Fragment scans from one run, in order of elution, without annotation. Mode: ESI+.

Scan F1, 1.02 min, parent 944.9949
	945.0016 [100]
	176.0420 [83]
	219.0989 [53]
	263.0829 [53]
	594.1566 [50]
	585.0912 [50]
	162.0213 [43]
	701.6725 [41]
	515.8624 [38]
	941.7157 [35]
	758.8030 [33]
	459.8699 [32]
	792.8877 [29]
	804.6638 [29]

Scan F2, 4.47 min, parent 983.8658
	922.0006 [100]
	161.0657 [41]
	904.2734 [26]
	788.4668 [24]
	803.0239 [22]
	319.2138 [22]
	378.6825 [22]
	923.0054 [21]
	120.0342 [21]
	944.0539 [21]
	104.0211 [20]
	372.7252 [20]
	922.1148 [20]
	449.2065 [19]

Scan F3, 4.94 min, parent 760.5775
	184.0506 [100]
	240.1186 [17]
	146.9387 [16]
	490.0114 [15]
	633.0695 [15]
	136.0479 [15]
	180.0374 [14]
	152.0953 [14]
	451.0667 [14]
	126.0086 [14]
	215.1208 [14]
	196.0350 [14]
	286.9239 [14]
	372.2112 [13]

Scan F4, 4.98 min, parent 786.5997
	184.0493 [100]
	170.0502 [12]
	382.9227 [12]
	175.0200 [12]
	177.0380 [11]
	600.5217 [11]
	263.2378 [10]
	460.1941 [10]
	432.2215 [10]
	539.8904 [10]
	224.1334 [10]
	224.1543 [10]
	593.2850 [10]
	104.0333 [10]

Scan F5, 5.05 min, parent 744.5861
	184.0489 [100]
	184.0936 [20]
	178.0394 [17]
	173.0632 [16]
	185.1580 [15]
	124.9660 [15]
	101.0348 [14]
	133.9879 [14]
	185.0742 [14]
	91.0273 [14]
	573.2554 [13]
	651.2239 [13]
	475.4102 [13]
	502.2053 [13]

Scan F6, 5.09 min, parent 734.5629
	184.0494 [100]
	86.0587 [14]
	348.8558 [13]
	353.0793 [11]
	345.1636 [10]
	386.0609 [10]
	340.1367 [10]
	115.0032 [10]
	175.1069 [10]
	435.1031 [10]
	640.8964 [10]
	99.0440 [10]
	422.3798 [10]
	116.0484 [9]

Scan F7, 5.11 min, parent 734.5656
	184.0493 [100]
	185.0503 [11]
	117.0602 [10]
	634.8265 [10]
	536.9965 [9]
	299.0996 [9]
	124.9684 [8]
	116.1191 [8]
	143.0909 [8]
	328.1017 [8]
	52.0498 [8]
	654.3278 [8]
	186.0516 [8]
	358.9497 [8]

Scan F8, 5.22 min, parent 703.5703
	184.0490 [100]
	339.2770 [27]
	86.0585 [24]
	694.0980 [13]
	573.0416 [12]
	143.0957 [11]
	317.9330 [11]
	386.0101 [11]
	422.7966 [11]
	134.9726 [11]
	515.0052 [11]
	565.5190 [11]
	121.0604 [11]
	589.0558 [11]

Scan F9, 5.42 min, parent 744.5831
	184.0492 [100]
	185.0515 [20]
	603.5354 [14]
	134.0800 [13]
	149.0697 [12]
	243.1130 [12]
	341.2814 [11]
	194.8120 [11]
	229.1106 [11]
	455.9308 [11]
	606.5467 [11]
	411.2065 [10]
	120.0473 [10]
	349.8886 [10]

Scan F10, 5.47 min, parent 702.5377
	184.0507 [100]
	339.2795 [17]
	159.1993 [10]
	669.0857 [10]
	82.9055 [10]
	185.0554 [10]
	135.0812 [9]
	341.2927 [9]
	562.7380 [9]
	286.8398 [9]
	319.0400 [9]
	563.5069 [9]
	415.9855 [8]
	104.0718 [8]

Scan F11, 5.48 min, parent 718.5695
	184.0514 [100]
	371.1525 [19]
	307.1435 [14]
	333.8814 [14]
	134.9772 [14]
	465.7207 [14]
	522.7669 [14]
	382.7945 [13]
	196.9101 [13]
	381.0734 [13]
	641.8631 [13]
	451.2526 [12]
	577.5107 [12]
	185.0490 [12]

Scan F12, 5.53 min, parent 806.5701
	184.0484 [100]
	45.0561 [14]
	206.9129 [14]
	136.9874 [13]
	806.5757 [13]
	151.0132 [13]
	321.0063 [13]
	479.2365 [12]
	560.0713 [12]
	147.9550 [12]
	293.2317 [12]
	478.3404 [12]
	203.1012 [12]
	606.5428 [11]

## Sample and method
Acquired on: maXis
Study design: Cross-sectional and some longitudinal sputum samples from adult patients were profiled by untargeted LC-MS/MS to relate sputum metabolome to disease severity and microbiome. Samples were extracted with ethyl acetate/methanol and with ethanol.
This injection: run type: blank; method: C18 reversed-phase, positive ESI, maXis qTOF
Study: Cross Sectional CF Sputum Samples
